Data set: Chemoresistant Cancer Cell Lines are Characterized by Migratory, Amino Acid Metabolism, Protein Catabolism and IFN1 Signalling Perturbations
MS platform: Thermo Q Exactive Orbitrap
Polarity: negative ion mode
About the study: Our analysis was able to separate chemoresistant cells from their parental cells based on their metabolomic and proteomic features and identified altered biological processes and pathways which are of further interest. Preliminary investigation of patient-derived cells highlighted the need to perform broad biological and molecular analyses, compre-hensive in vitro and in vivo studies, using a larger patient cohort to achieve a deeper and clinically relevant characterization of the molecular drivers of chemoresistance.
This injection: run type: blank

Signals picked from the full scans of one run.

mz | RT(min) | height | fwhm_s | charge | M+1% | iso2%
230.1543 | 27.22 | 2.7e5 | 15 | - | - | -
271.0953 | 27.22 | 2.1e5 | 37 | - | - | -
171.0659 | 27.22 | 1.6e5 | 16 | - | - | -
169.8493 | 27.22 | 1.4e5 | 10 | - | - | -
173.9695 | 27.22 | 1.1e5 | 12 | - | - | -
167.0577 | 27.23 | 7.1e5 | 41 | - | - | -
289.1595 | 27.23 | 2.5e5 | 14 | - | - | -
250.0362 | 27.23 | 1.9e5 | 14 | - | - | -
298.1894 | 27.23 | 1.8e5 | 8 | - | - | -
91.0399 | 27.23 | 1.5e5 | 137 | - | - | -
294.7820 | 27.23 | 1.5e5 | 9 | - | - | -
377.1410 | 27.23 | 1.2e5 | 13 | - | - | -
168.0574 | 27.23 | 1.1e5 | 12 | - | - | -
115.9331 | 27.25 | 2.6e5 | 19 | - | - | -
177.0918 | 27.25 | 1.6e5 | 9 | - | - | -
497.3343 | 27.26 | 2.3e5 | 25 | - | - | -
154.9720 | 27.26 | 2.0e5 | 11 | - | - | -
619.3920 | 27.26 | 1.6e5 | 9 | - | - | -
115.0763 | 27.26 | 1.4e5 | 12 | - | - | -
384.7343 | 27.28 | 1.7e5 | 14 | - | - | -
270.2156 | 27.28 | 1.7e5 | 9 | - | - | -
104.9518 | 27.28 | 1.6e5 | 9 | - | - | -
297.8005 | 27.28 | 1.5e5 | 13 | - | - | -
190.1343 | 27.28 | 1.1e5 | 9 | - | - | -
298.7956 | 27.29 | 4.5e5 | 26 | - | - | -
391.2960 | 27.29 | 3.2e5 | 23 | - | - | -
257.2119 | 27.29 | 2.9e5 | 19 | - | - | -
138.9826 | 27.29 | 2.5e5 | 23 | - | - | -
129.0555 | 27.29 | 2.5e5 | 30 | - | - | -
118.0088 | 27.29 | 2.2e5 | 11 | - | - | -
272.2311 | 27.29 | 1.5e5 | 11 | - | - | -
273.2068 | 27.29 | 1.5e5 | 9 | - | - | -
314.2696 | 27.31 | 3.2e5 | 25 | - | - | -
495.3223 | 27.31 | 3.0e5 | 21 | - | - | -
293.8042 | 27.31 | 2.4e5 | 17 | - | - | -
282.2515 | 27.31 | 2.3e5 | 28 | - | - | -
269.2119 | 27.32 | 7.8e5 | 23 | - | - | -
137.0241 | 27.32 | 6.0e5 | 17 | - | - | -
488.8758 | 27.32 | 3.9e5 | 23 | - | - | -
236.1734 | 27.32 | 3.9e5 | 26 | - | - | -
267.1429 | 27.32 | 3.4e5 | 23 | - | - | -
225.1375 | 27.32 | 3.2e5 | 8 | - | - | -
337.2049 | 27.32 | 3.1e5 | 26 | - | - | -
323.1373 | 27.32 | 2.5e5 | 22 | - | - | -
148.9522 | 27.32 | 2.3e5 | 15 | - | - | -
220.1701 | 27.32 | 1.6e5 | 11 | - | - | -
776.4758 | 27.34 | 5.6e5 | 16 | - | - | -
662.4157 | 27.34 | 4.6e5 | 23 | - | - | -
230.1756 | 27.34 | 4.2e5 | 17 | - | - | -
255.1964 | 27.34 | 3.0e5 | 27 | - | - | -
313.2380 | 27.34 | 1.7e5 | 22 | - | - | -
247.1366 | 27.34 | 1.5e5 | 19 | - | - | -
239.0669 | 27.35 | 4.5e5 | 24 | - | - | -
270.2515 | 27.35 | 3.4e5 | 24 | - | - | -
647.3957 | 27.35 | 3.3e5 | 4 | - | - | -
454.3361 | 27.35 | 3.0e5 | 24 | - | - | -
154.0871 | 27.35 | 2.7e5 | 25 | - | - | -
277.1809 | 27.35 | 2.0e5 | 12 | - | - | -
257.2390 | 27.37 | 7.2e5 | 29 | - | - | -
191.1106 | 27.37 | 3.1e5 | 15 | - | - | -
482.3291 | 27.37 | 2.9e5 | 25 | - | - | -
677.4491 | 27.37 | 2.6e5 | 29 | - | - | -
137.9403 | 27.37 | 2.0e5 | 34 | - | - | -
453.3000 | 27.37 | 1.9e5 | 11 | - | - | -
185.1053 | 27.38 | 4.3e5 | 33 | - | - | -
329.2876 | 27.38 | 4.1e5 | 28 | - | - | -
285.2701 | 27.38 | 2.6e5 | 25 | - | - | -
258.1706 | 27.38 | 2.3e5 | 11 | - | - | -
171.0660 | 27.38 | 2.3e5 | 76 | - | - | -
739.6337 | 27.38 | 2.2e5 | 5 | - | - | -
719.4846 | 27.38 | 2.2e5 | 6 | - | - | -
225.1968 | 27.38 | 2.0e5 | 10 | - | - | -
220.1464 | 27.40 | 6.5e5 | 32 | - | - | -
965.6623 | 27.40 | 5.6e5 | 24 | - | - | -
301.2380 | 27.40 | 3.3e5 | 13 | - | - | -
258.2068 | 27.40 | 2.8e5 | 11 | - | - | -
490.8736 | 27.41 | 6.5e5 | 29 | - | - | -
276.1964 | 27.41 | 4.8e5 | 25 | - | - | -
492.8702 | 27.41 | 4.7e5 | 29 | - | - | -
513.8304 | 27.41 | 4.3e5 | 25 | - | - | -
888.5827 | 27.41 | 3.8e5 | 30 | 1 | 68 | -
222.1578 | 27.41 | 3.3e5 | 20 | - | - | -
287.2417 | 27.41 | 3.0e5 | 22 | - | - | -
451.2637 | 27.41 | 3.0e5 | 7 | - | - | -
207.1498 | 27.41 | 2.5e5 | 23 | - | - | -
233.1543 | 27.41 | 2.5e5 | 33 | - | - | -
207.0118 | 27.41 | 2.4e5 | 25 | - | - | -
225.1236 | 27.41 | 2.3e5 | 9 | - | - | -
328.1547 | 27.41 | 2.1e5 | 16 | - | - | -
799.4750 | 27.41 | 2.0e5 | 15 | - | - | -
271.2276 | 27.43 | 7.5e5 | 28 | - | - | -
287.1609 | 27.43 | 7.3e5 | 32 | - | - | -
225.1839 | 27.43 | 6.2e5 | 30 | - | - | -
253.2169 | 27.43 | 6.2e5 | 27 | - | - | -
387.7282 | 27.43 | 5.2e5 | 12 | - | - | -
243.1961 | 27.43 | 4.8e5 | 25 | - | - | -
138.0194 | 27.43 | 4.7e5 | 19 | - | - | -
476.6605 | 27.43 | 4.4e5 | 11 | - | - | -
295.8023 | 27.43 | 3.3e5 | 6 | - | - | -
179.0711 | 27.43 | 2.8e5 | 18 | - | - | -
251.1646 | 27.43 | 2.4e5 | 27 | - | - | -
205.1595 | 27.43 | 2.3e5 | 23 | - | - | -
270.2156 | 27.43 | 1.8e5 | 5 | - | - | -
92.0672 | 27.43 | 1.6e5 | 34 | - | - | -
516.3324 | 27.44 | 8.1e5 | 21 | - | - | -
266.1508 | 27.44 | 7.4e5 | 28 | - | - | -
160.0764 | 27.44 | 6.9e5 | 18 | - | - | -
133.0656 | 27.44 | 4.6e5 | 15 | - | - | -
470.6666 | 27.44 | 4.6e5 | 8 | - | - | -
535.3101 | 27.44 | 4.6e5 | 32 | - | - | -
561.5970 | 27.44 | 4.4e5 | 10 | - | - | -
563.5951 | 27.44 | 3.8e5 | 22 | - | - | -
297.1524 | 27.44 | 3.7e5 | 13 | - | - | -
513.4076 | 27.44 | 3.6e5 | 22 | - | - | -
253.1438 | 27.44 | 2.8e5 | 7 | - | - | -
565.5933 | 27.44 | 2.6e5 | 12 | - | - | -
194.1546 | 27.44 | 2.2e5 | 13 | - | - | -
91.0398 | 27.44 | 1.4e5 | 7 | - | - | -
112.9854 | 27.46 | 6.3e5 | 60 | - | - | -
267.2326 | 27.46 | 5.7e5 | 27 | - | - | -
283.2281 | 27.46 | 5.2e5 | 23 | - | - | -
966.6650 | 27.46 | 3.3e5 | 25 | - | - | -
325.1837 | 27.46 | 2.8e5 | 28 | - | - | -
713.4710 | 27.46 | 2.5e5 | 6 | - | - | -
293.1941 | 27.46 | 2.5e5 | 27 | - | - | -
494.8674 | 27.46 | 2.4e5 | 25 | - | - | -
760.4806 | 27.46 | 2.3e5 | 13 | - | - | -
339.1994 | 27.46 | 2.2e5 | 17 | - | - | -
265.1330 | 27.46 | 2.1e5 | 8 | - | - | -
235.1323 | 27.46 | 1.9e5 | 9 | - | - | -
287.1772 | 27.46 | 1.6e5 | 5 | - | - | -
441.2519 | 27.47 | 7.6e5 | 27 | 1 | 25 | -
488.3084 | 27.47 | 6.7e5 | 21 | - | - | -
250.1445 | 27.47 | 5.9e5 | 26 | - | - | -
279.2324 | 27.47 | 5.4e5 | 24 | - | - | -
212.0747 | 27.47 | 4.9e5 | 15 | - | - | -
381.2283 | 27.47 | 3.1e5 | 31 | - | - | -
220.1346 | 27.47 | 2.5e5 | 17 | - | - | -
203.8602 | 27.47 | 1.4e5 | 5 | - | - | -
183.0125 | 27.47 | 1.2e5 | 6 | - | - | -
261.1371 | 27.49 | 6.4e5 | 12 | - | - | -
618.3894 | 27.49 | 4.7e5 | 25 | - | - | -
213.1603 | 27.49 | 2.8e5 | 23 | - | - | -
159.0845 | 27.49 | 2.5e5 | 14 | - | - | -
171.1024 | 27.49 | 2.3e5 | 41 | - | - | -
678.4368 | 27.49 | 2.2e5 | 17 | - | - | -
143.0347 | 27.49 | 2.0e5 | 55 | - | - | -
91.0219 | 27.50 | 5.1e5 | 29 | - | - | -
354.2032 | 27.50 | 4.1e5 | 22 | - | - | -
238.1081 | 27.50 | 3.6e5 | 33 | - | - | -
294.1807 | 27.50 | 3.0e5 | 17 | - | - | -
238.1274 | 27.50 | 3.0e5 | 24 | - | - | -
236.1272 | 27.50 | 2.6e5 | 23 | - | - | -
104.9517 | 27.50 | 2.2e5 | 24 | - | - | -
654.5264 | 27.50 | 2.0e5 | 7 | - | - | -
89.0242 | 27.52 | 7.2e5 | 31 | - | - | -
738.5126 | 27.52 | 7.0e5 | 29 | - | - | -
308.7960 | 27.52 | 5.3e5 | 18 | - | - | -
144.0484 | 27.52 | 4.9e5 | 33 | - | - | -
805.5347 | 27.52 | 4.9e5 | 25 | 1 | 62 | -
271.1660 | 27.52 | 3.7e5 | 22 | - | - | -
295.2637 | 27.52 | 3.4e5 | 25 | - | - | -
311.2588 | 27.52 | 2.9e5 | 21 | - | - | -
307.7607 | 27.52 | 2.1e5 | 14 | - | - | -
143.9153 | 27.52 | 1.6e5 | 15 | - | - | -
135.9448 | 27.53 | 5.1e5 | 30 | - | - | -
145.1232 | 27.53 | 3.8e5 | 28 | - | - | -
312.7926 | 27.53 | 3.0e5 | 16 | - | - | -
285.2432 | 27.53 | 2.2e5 | 32 | - | - | -
569.2625 | 27.53 | 2.2e5 | 9 | - | - | -
136.9427 | 27.53 | 2.0e5 | 48 | - | - | -
287.1789 | 27.53 | 1.7e5 | 15 | - | - | -
177.0918 | 27.53 | 1.4e5 | 20 | - | - | -
761.5053 | 27.55 | 6.3e5 | 22 | - | - | -
299.2586 | 27.55 | 5.9e5 | 31 | - | - | -
376.7296 | 27.55 | 5.1e5 | 16 | - | - | -
372.7330 | 27.55 | 4.8e5 | 17 | - | - | -
371.2180 | 27.55 | 3.7e5 | 31 | - | - | -
239.2013 | 27.55 | 3.6e5 | 25 | - | - | -
218.8278 | 27.55 | 2.4e5 | 17 | - | - | -
390.6991 | 27.55 | 2.1e5 | 17 | - | - | -
481.6292 | 27.55 | 2.1e5 | 11 | - | - | -
118.0089 | 27.55 | 2.0e5 | 18 | - | - | -
224.8777 | 27.55 | 1.6e5 | 21 | - | - | -
310.7943 | 27.56 | 6.6e5 | 20 | - | - | -
485.2777 | 27.56 | 3.9e5 | 28 | - | - | -
399.7263 | 27.56 | 3.6e5 | 16 | - | - | -
488.6593 | 27.56 | 1.9e5 | 11 | - | - | -
474.3127 | 27.56 | 1.7e5 | 13 | - | - | -
257.2120 | 27.58 | 2.0e5 | 5 | - | - | -
461.6652 | 27.58 | 1.8e5 | 8 | - | - | -
115.0762 | 27.58 | 1.4e5 | 27 | - | - | -
392.6974 | 27.60 | 4.5e5 | 21 | - | - | -
463.6638 | 27.60 | 3.3e5 | 16 | - | - | -
223.8598 | 27.60 | 2.9e5 | 35 | - | - | -
483.6277 | 27.60 | 2.6e5 | 6 | - | - | -
396.6929 | 27.60 | 1.8e5 | 16 | - | - | -
153.0375 | 27.60 | 1.8e5 | 8 | - | - | -
763.5046 | 27.60 | 1.7e5 | 11 | - | - | -
287.7973 | 27.61 | 7.9e5 | 24 | - | - | -
465.6620 | 27.61 | 3.1e5 | 15 | - | - | -
849.5599 | 27.61 | 2.8e5 | 30 | 1 | 69 | -
401.7247 | 27.61 | 2.2e5 | 18 | - | - | -
114.9398 | 27.61 | 1.3e5 | 9 | - | - | -
713.4722 | 27.63 | 2.2e5 | 13 | - | - | -
490.6576 | 27.63 | 1.7e5 | 9 | - | - | -
397.7284 | 27.63 | 1.7e5 | 12 | - | - | -
173.0452 | 27.63 | 1.5e5 | 10 | - | - | -
374.7315 | 27.64 | 7.7e5 | 15 | - | - | -
699.4782 | 27.64 | 2.8e5 | 21 | - | - | -
490.5946 | 27.64 | 1.2e5 | 19 | - | - | -
221.0817 | 27.64 | 1.1e5 | 12 | - | - | -
619.3925 | 27.64 | 1.1e5 | 9 | - | - | -
232.0433 | 27.66 | 4.8e5 | 16 | - | - | -
239.1397 | 27.66 | 1.4e5 | 15 | - | - | -
157.0866 | 27.66 | 1.3e5 | 16 | - | - | -
226.8743 | 27.66 | 1.0e5 | 7 | - | - | -
87.0451 | 27.67 | 1.0e5 | 15 | - | - | -
473.3102 | 27.69 | 5.8e5 | 38 | - | - | -
298.1892 | 27.69 | 1.7e5 | 11 | - | - | -
149.0605 | 27.69 | 1.3e5 | 14 | - | - | -
184.0615 | 27.69 | 1.0e5 | 10 | - | - | -
210.0801 | 27.69 | 1.0e5 | 21 | - | - | -
587.2003 | 27.70 | 3.9e5 | 13 | 1 | 26 | 36
585.2031 | 27.70 | 3.2e5 | 17 | 1 | 32 | -
591.3425 | 27.70 | 2.0e5 | 24 | - | - | -
220.1349 | 27.70 | 1.3e5 | 5 | - | - | -
700.4806 | 27.70 | 1.2e5 | 6 | - | - | -
138.9826 | 27.70 | 9.0e4 | 16 | - | - | -
138.8599 | 27.75 | 1.3e5 | 10 | - | - | -
654.4891 | 27.76 | 1.2e5 | 7 | - | - | -
494.5925 | 27.76 | 1.2e5 | 9 | - | - | -
492.5939 | 27.78 | 1.2e5 | 13 | - | - | -
115.0398 | 27.78 | 1.0e5 | 25 | - | - | -
163.1126 | 27.78 | 1.0e5 | 13 | - | - | -
549.2283 | 27.78 | 9.8e4 | 12 | - | - | -
650.4949 | 27.78 | 9.1e4 | 7 | - | - | -
567.5566 | 27.79 | 1.0e5 | 11 | - | - | -
234.7612 | 27.81 | 8.2e5 | 10 | - | - | -
474.6277 | 27.81 | 8.2e5 | 28 | - | - | -
470.6313 | 27.81 | 3.2e5 | 29 | - | - | -
401.6629 | 27.81 | 3.1e5 | 15 | - | - | -
565.5586 | 27.81 | 2.1e5 | 15 | - | - | -
405.6583 | 27.81 | 1.9e5 | 15 | - | - | -
399.6649 | 27.81 | 1.4e5 | 17 | - | - | -
531.2600 | 27.81 | 9.0e4 | 8 | - | - | -
310.7328 | 27.82 | 7.3e5 | 37 | - | - | -
230.7659 | 27.82 | 6.7e5 | 11 | - | - | -
403.6608 | 27.82 | 3.7e5 | 12 | - | - | -
250.0363 | 27.82 | 2.1e5 | 19 | - | - | -
561.5618 | 27.82 | 2.0e5 | 16 | - | - | -
559.5641 | 27.82 | 1.0e5 | 8 | - | - | -
236.7586 | 27.84 | 3.3e5 | 10 | - | - | -
563.5595 | 27.84 | 2.3e5 | 19 | - | - | -
549.2704 | 27.84 | 2.1e5 | 52 | - | - | -
121.0405 | 27.84 | 1.0e5 | 25 | - | - | -
394.7224 | 27.84 | 9.1e4 | 24 | - | - | -
478.6237 | 27.85 | 1.6e5 | 30 | - | - | -
184.9676 | 27.85 | 1.1e5 | 21 | - | - | -
472.6297 | 27.87 | 7.7e5 | 28 | - | - | -
214.7976 | 27.87 | 6.8e5 | 15 | - | - | -
212.7998 | 27.87 | 4.3e5 | 12 | - | - | -
316.7260 | 27.87 | 4.3e5 | 30 | - | - | -
235.8585 | 27.87 | 1.4e5 | 33 | - | - | -
481.6574 | 27.87 | 1.3e5 | 21 | - | - | -
188.9391 | 27.87 | 9.4e4 | 13 | - | - | -
216.7951 | 27.89 | 3.6e5 | 12 | - | - | -
479.6591 | 27.89 | 1.4e5 | 25 | - | - | -
218.7928 | 27.89 | 1.1e5 | 8 | - | - | -
390.7260 | 27.90 | 4.0e5 | 34 | - | - | -
206.0464 | 27.90 | 1.6e5 | 22 | - | - | -
476.6258 | 27.92 | 5.3e5 | 27 | - | - | -
392.7243 | 27.92 | 2.6e5 | 30 | - | - | -
170.0278 | 27.95 | 1.1e5 | 15 | - | - | -
183.0810 | 27.96 | 9.9e4 | 11 | - | - | -
91.0398 | 27.96 | 9.5e4 | 31 | - | - | -
139.0068 | 27.98 | 2.2e5 | 59 | - | - | -
237.8567 | 27.98 | 1.1e5 | 27 | - | - | -
284.8298 | 27.99 | 1.1e5 | 33 | - | - | -
202.8996 | 28.01 | 1.8e5 | 22 | - | - | -
204.8978 | 28.02 | 9.1e4 | 10 | - | - | -
139.9174 | 28.04 | 2.4e5 | 11 | - | - | -
282.8319 | 28.05 | 1.6e5 | 26 | - | - | -
388.7282 | 28.07 | 2.2e5 | 24 | - | - | -
551.2704 | 28.07 | 1.3e5 | 30 | - | - | -
247.9840 | 28.07 | 1.2e5 | 10 | - | - | -
296.7276 | 28.08 | 1.2e5 | 8 | - | - | -
105.9319 | 28.10 | 1.1e5 | 6 | - | - | -
187.8940 | 28.11 | 1.1e5 | 4 | - | - | -
279.7996 | 28.11 | 1.0e5 | 10 | - | - | -
199.1336 | 28.11 | 1.0e5 | 30 | - | - | -
174.9250 | 28.13 | 1.8e5 | 34 | - | - | -
465.6271 | 28.13 | 1.3e5 | 16 | - | - | -
98.9666 | 28.13 | 9.5e4 | 32 | - | - | -
205.8580 | 28.15 | 1.6e5 | 8 | - | - | -
176.8600 | 28.15 | 1.2e5 | 17 | - | - | -
451.8757 | 28.15 | 1.1e5 | 20 | - | - | -
320.7611 | 28.15 | 9.6e4 | 17 | - | - | -
389.6906 | 28.16 | 3.2e5 | 30 | - | - | -
305.7898 | 28.18 | 1.3e5 | 60 | - | - | -
198.8294 | 28.18 | 1.2e5 | 7 | - | - | -
231.8288 | 28.19 | 1.2e5 | 8 | - | - | -
123.9063 | 28.19 | 9.1e4 | 18 | - | - | -
205.7998 | 28.21 | 1.4e5 | 6 | - | - | -
185.8402 | 28.21 | 1.2e5 | 6 | - | - | -
203.8023 | 28.21 | 1.1e5 | 9 | - | - | -
216.9935 | 28.21 | 9.4e4 | 6 | - | - | -
280.7807 | 28.21 | 9.3e4 | 24 | - | - | -
213.1856 | 28.22 | 1.5e5 | 28 | - | - | -
176.9234 | 28.22 | 9.4e4 | 5 | - | - | -
363.7327 | 28.24 | 3.5e5 | 33 | - | - | -
288.1562 | 28.24 | 1.6e5 | 42 | - | - | -
468.6218 | 28.24 | 1.1e5 | 25 | - | - | -
402.7038 | 28.25 | 1.4e5 | 27 | - | - | -
323.1031 | 28.25 | 1.3e5 | 34 | - | - | -
105.9321 | 28.25 | 1.1e5 | 6 | - | - | -
305.7633 | 28.25 | 1.0e5 | 4 | - | - | -
463.6292 | 28.27 | 1.1e5 | 7 | - | - | -
449.8769 | 28.27 | 1.1e5 | 15 | - | - | -
136.9910 | 28.27 | 9.2e4 | 11 | - | - | -
292.7328 | 28.28 | 1.5e5 | 20 | - | - | -
178.8723 | 28.28 | 9.1e4 | 16 | - | - | -
396.6581 | 28.30 | 1.2e5 | 20 | - | - | -
269.7967 | 28.30 | 1.0e5 | 9 | - | - | -
299.7632 | 28.33 | 1.4e5 | 16 | - | - | -
371.9429 | 28.34 | 2.1e5 | 21 | - | - | -
93.0343 | 28.34 | 1.6e5 | 16 | - | - | -
279.7999 | 28.36 | 1.2e5 | 19 | - | - | -
258.0515 | 28.36 | 1.2e5 | 15 | - | - | -
275.8035 | 28.37 | 2.3e5 | 17 | - | - | -
205.7999 | 28.37 | 1.5e5 | 5 | - | - | -
203.8028 | 28.37 | 1.1e5 | 5 | - | - | -
236.1056 | 28.37 | 1.1e5 | 10 | - | - | -
121.0405 | 28.37 | 1.0e5 | 23 | - | - | -
237.8564 | 28.39 | 1.1e5 | 7 | - | - | -
235.1206 | 28.39 | 1.1e5 | 8 | - | - | -
203.7979 | 28.40 | 1.3e5 | 5 | - | - | -
353.1994 | 28.40 | 1.2e5 | 5 | - | - | -
185.8359 | 28.42 | 2.5e5 | 5 | - | - | -
292.0105 | 28.42 | 2.2e5 | 89 | - | - | -
185.8453 | 28.42 | 2.1e5 | 14 | - | - | -
205.7948 | 28.42 | 1.7e5 | 5 | - | - | -
187.8430 | 28.44 | 1.7e5 | 8 | - | - | -
228.8389 | 28.44 | 1.2e5 | 6 | - | - | -
396.6576 | 28.44 | 1.0e5 | 9 | - | - | -
302.7958 | 28.45 | 1.7e5 | 57 | - | - | -
202.8503 | 28.48 | 1.6e5 | 49 | - | - | -
136.9912 | 28.48 | 9.6e4 | 8 | - | - | -
185.8905 | 28.50 | 2.9e5 | 24 | - | - | -
187.8889 | 28.50 | 2.6e5 | 19 | - | - | -
190.0043 | 28.50 | 1.9e5 | 34 | - | - | -
184.8840 | 28.50 | 1.8e5 | 50 | - | - | -
205.8580 | 28.50 | 1.7e5 | 22 | - | - | -
173.8694 | 28.50 | 1.4e5 | 47 | - | - | -
335.7691 | 28.50 | 1.3e5 | 13 | - | - | -
185.8400 | 28.51 | 3.6e5 | 12 | - | - | -
205.7993 | 28.51 | 2.6e5 | 13 | - | - | -
304.7938 | 28.51 | 2.2e5 | 40 | - | - | -
203.8023 | 28.51 | 1.9e5 | 13 | - | - | -
186.8814 | 28.51 | 1.7e5 | 23 | - | - | -
96.9235 | 28.51 | 1.3e5 | 8 | - | - | -
187.8986 | 28.53 | 2.4e5 | 10 | - | - | -
294.7991 | 28.53 | 2.0e5 | 5 | - | - | -
205.8685 | 28.53 | 1.8e5 | 7 | - | - | -
150.0016 | 28.53 | 1.6e5 | 13 | - | - | -
178.8721 | 28.53 | 1.0e5 | 10 | - | - | -
203.8700 | 28.54 | 2.0e5 | 7 | - | - | -
504.5652 | 28.54 | 1.4e5 | 11 | - | - | -
476.6263 | 28.54 | 1.2e5 | 7 | - | - | -
225.1721 | 28.54 | 1.1e5 | 5 | - | - | -
113.9174 | 28.57 | 1.0e5 | 15 | - | - | -
203.8187 | 28.59 | 2.8e5 | 22 | - | - | -
402.7040 | 28.62 | 1.5e5 | 7 | - | - | -
187.8837 | 28.63 | 4.9e5 | 178 | - | - | -
96.9422 | 28.63 | 1.2e5 | 15 | - | - | -
137.0354 | 28.65 | 1.3e5 | 26 | - | - | -
191.8685 | 28.65 | 1.1e5 | 9 | - | - | -
279.8001 | 28.65 | 9.5e4 | 36 | - | - | -
220.8566 | 28.65 | 9.3e4 | 15 | - | - | -
369.9443 | 28.66 | 2.0e5 | 102 | - | - | -
170.9966 | 28.66 | 1.6e5 | 100 | - | - | -
116.0715 | 28.66 | 1.4e5 | 52 | - | - | -
94.9804 | 28.68 | 6.3e5 | 24 | - | - | -
185.8957 | 28.69 | 2.7e5 | 16 | - | - | -
187.8940 | 28.69 | 2.6e5 | 8 | - | - | -
205.8640 | 28.69 | 2.2e5 | 4 | - | - | -
342.7266 | 28.69 | 2.0e5 | 17 | - | - | -
203.8657 | 28.69 | 2.0e5 | 6 | - | - | -
96.9462 | 28.69 | 1.2e5 | 27 | - | - | -
98.9666 | 28.71 | 1.1e5 | 13 | - | - | -
462.5732 | 28.71 | 9.3e4 | 11 | - | - | -
187.8521 | 28.74 | 4.0e5 | 110 | - | - | -
390.6645 | 28.74 | 1.6e5 | 9 | - | - | -
139.8968 | 28.74 | 1.3e5 | 41 | - | - | -
121.9306 | 28.76 | 7.1e5 | 95 | - | - | -
171.8713 | 28.76 | 4.9e5 | 96 | - | - | -
245.9862 | 28.76 | 1.8e5 | 100 | - | - | -
96.9248 | 28.77 | 1.3e5 | 14 | - | - | -
188.8628 | 28.79 | 2.0e5 | 30 | - | - | -
186.8579 | 28.79 | 1.6e5 | 64 | - | - | -
